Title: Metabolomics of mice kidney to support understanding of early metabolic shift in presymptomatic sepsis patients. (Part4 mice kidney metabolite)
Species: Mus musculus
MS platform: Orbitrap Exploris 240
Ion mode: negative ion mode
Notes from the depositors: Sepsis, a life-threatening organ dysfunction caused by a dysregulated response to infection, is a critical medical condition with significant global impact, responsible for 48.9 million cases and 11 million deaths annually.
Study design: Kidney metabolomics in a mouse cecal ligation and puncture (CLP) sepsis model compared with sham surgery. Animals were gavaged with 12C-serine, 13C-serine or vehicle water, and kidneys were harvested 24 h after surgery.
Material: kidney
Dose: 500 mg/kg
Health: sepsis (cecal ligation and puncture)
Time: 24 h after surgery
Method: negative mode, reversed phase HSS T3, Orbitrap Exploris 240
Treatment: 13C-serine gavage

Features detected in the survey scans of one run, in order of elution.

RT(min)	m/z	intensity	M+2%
6.53	865.910	1.1e5	-
6.53	649.394	1.1e5	-
6.53	465.200	1.0e5	-
6.53	390.002	9.9e4	-
6.53	353.036	8.0e4	-
6.53	389.012	7.6e4	-
6.53	392.219	7.3e4	-
6.53	423.220	6.8e4	-
6.53	399.273	6.8e4	-
6.53	431.251	6.3e4	-
6.53	399.115	6.2e4	-
6.53	816.427	5.5e4	-
6.54	364.188	1.3e5	-
6.54	598.234	1.2e5	-
6.54	645.337	1.0e5	-
6.54	520.218	1.0e5	-
6.54	478.181	8.6e4	-
6.54	443.251	8.4e4	-
6.54	482.262	6.3e4	-
6.54	547.237	6.2e4	-
6.54	502.289	5.2e4	-
6.54	378.203	4.9e4	-
6.55	655.416	3.0e5	-
6.55	599.274	2.1e5	-
6.55	785.898	1.8e5	-
6.55	489.236	1.4e5	-
6.55	406.198	6.4e4	-
6.55	145.051	5.2e4	-
6.56	577.249	1.5e5	-
6.56	457.192	1.2e5	-
6.56	725.432	7.7e4	-
6.56	373.188	6.3e4	-
6.56	780.916	5.4e4	-
6.56	403.200	5.3e4	-
6.56	792.923	4.6e4	-
6.57	953.522	7.7e4	-
6.57	408.179	4.3e4	-
6.58	102.949	3.0e5	-
6.58	521.181	2.8e5	-
6.58	531.210	2.5e5	-
6.58	444.196	2.5e5	-
6.58	548.200	2.3e5	-
6.58	485.204	1.8e5	-
6.58	544.188	1.6e5	-
6.58	430.181	1.2e5	-
6.58	254.103	6.7e4	-
6.58	476.168	5.9e4	-
6.58	478.230	5.6e4	-
6.58	472.278	5.4e4	-
6.59	571.314	1.2e5	-
6.59	785.453	9.8e4	-
6.59	375.171	9.6e4	-
6.59	422.193	9.6e4	-
6.59	370.033	9.0e4	-
6.59	379.146	9.0e4	-
6.59	384.099	7.8e4	-
6.59	411.084	5.7e4	-
6.59	692.397	5.0e4	-
6.59	643.291	4.3e4	-
6.60	544.372	3.0e5	-
6.60	357.164	2.7e5	-
6.60	586.268	2.5e5	-
6.60	458.212	2.4e5	-
6.60	414.186	2.2e5	-
6.60	343.096	2.1e5	-
6.60	588.398	1.9e5	-
6.60	380.196	1.8e5	31
6.60	311.159	1.6e5	-
6.60	368.036	1.3e5	-
6.60	415.220	1.2e5	-
6.60	333.068	1.1e5	-
6.60	386.099	1.1e5	-
6.60	345.096	9.7e4	-
6.60	390.224	8.9e4	-
6.60	342.088	8.5e4	-
6.60	369.044	8.4e4	-
6.60	713.421	7.6e4	-
6.60	336.169	7.3e4	-
6.60	279.148	7.1e4	-
6.60	448.170	7.1e4	-
6.60	417.218	5.1e4	-
6.60	392.050	4.7e4	-
6.60	456.081	4.4e4	-
6.61	371.266	3.4e5	-
6.61	286.177	2.6e5	-
6.61	444.225	2.2e5	-
6.61	616.311	1.7e5	-
6.61	479.189	1.7e5	-
6.61	366.146	1.2e5	-
6.61	392.219	9.7e4	-
6.61	334.177	9.1e4	-
6.61	380.183	8.6e4	-
6.61	416.194	7.6e4	-
6.61	370.154	7.5e4	-
6.61	400.170	7.3e4	-
6.61	475.176	7.1e4	-
6.61	725.817	4.9e4	-
6.61	480.139	4.6e4	-
6.62	333.113	3.4e5	-
6.62	399.273	3.3e5	-
6.62	501.218	1.3e5	-
6.62	380.230	9.4e4	-
6.62	387.225	8.3e4	-
6.62	804.880	8.2e4	-
6.62	437.218	7.3e4	-
6.62	92.920	7.2e4	-
6.62	486.257	5.2e4	-
6.62	423.201	4.9e4	-
6.62	348.193	4.6e4	-
6.62	185.082	4.5e4	-
6.64	715.436	3.3e5	-
6.64	732.427	3.3e5	-
6.64	407.206	2.7e5	30
6.64	192.067	2.3e5	-
6.64	728.414	1.6e5	-
6.64	434.226	1.6e5	-
6.64	417.236	1.6e5	-
6.64	515.234	1.4e5	-
6.64	501.283	1.0e5	-
6.64	728.349	8.8e4	-
6.64	916.953	7.3e4	-
6.64	792.907	7.2e4	-
6.65	489.124	2.2e5	-
6.65	590.245	2.1e5	-
6.65	474.171	2.0e5	-
6.65	421.137	1.6e5	-
6.65	429.236	1.6e5	-
6.65	375.131	1.5e5	-
6.65	357.214	1.4e5	-
6.65	373.123	1.3e5	-
6.65	512.228	1.3e5	-
6.65	411.108	1.2e5	-
6.65	421.209	9.8e4	-
6.65	438.127	9.7e4	-
6.65	522.256	8.8e4	-
6.65	459.246	8.4e4	-
6.65	423.173	6.1e4	-
6.65	802.431	5.1e4	-
6.65	378.169	5.0e4	-
6.65	556.260	5.0e4	-
6.65	476.252	4.8e4	-
6.65	368.142	4.6e4	-
6.66	430.181	2.5e5	-
6.66	326.209	1.5e5	-
6.66	598.271	1.4e5	-
6.66	159.066	1.1e5	-
6.66	360.178	1.0e5	-
6.66	471.207	9.9e4	-
6.66	531.211	9.4e4	-
6.66	357.178	6.4e4	-
6.66	488.273	5.4e4	-
6.66	279.084	4.9e4	-
6.66	393.191	4.7e4	-
6.67	314.209	2.1e5	-
6.67	360.214	1.9e5	-
6.67	428.201	1.5e5	-
6.67	350.185	1.4e5	-
6.67	520.255	1.0e5	-
6.67	373.188	9.7e4	-
6.67	456.283	9.1e4	-
6.67	241.119	7.7e4	-
6.67	443.251	6.1e4	-
6.67	435.226	5.9e4	-
6.67	391.198	5.2e4	-
6.68	638.280	2.7e5	-
6.68	344.183	2.5e5	-
6.68	445.230	9.6e4	-
6.68	372.099	9.4e4	-
6.68	605.295	9.3e4	-
6.68	847.441	7.5e4	-
6.68	769.890	5.3e4	-
6.68	560.367	4.4e4	-
6.69	586.268	3.3e5	-
6.69	357.164	3.3e5	-
6.69	358.198	2.9e5	-
6.69	576.239	2.2e5	-
6.69	343.096	2.2e5	-
6.69	311.159	2.0e5	-
6.69	368.036	1.5e5	-
6.69	333.068	1.4e5	-
6.69	558.388	1.2e5	-
6.69	709.911	1.2e5	-
6.69	379.146	1.2e5	-
6.69	615.410	1.1e5	-
6.69	370.033	1.1e5	-
6.69	386.099	9.7e4	-
6.69	411.084	9.6e4	-
6.69	414.167	9.5e4	-
6.69	342.088	9.4e4	-
6.69	345.096	8.4e4	-
6.69	146.961	8.1e4	-
6.69	384.099	7.5e4	-
6.69	369.044	7.5e4	-
6.69	754.375	7.1e4	-
6.69	394.198	7.1e4	-
6.69	359.140	7.0e4	-
6.69	571.310	6.1e4	-
6.69	401.071	6.1e4	-
6.69	456.081	5.6e4	-
6.69	529.300	5.4e4	-
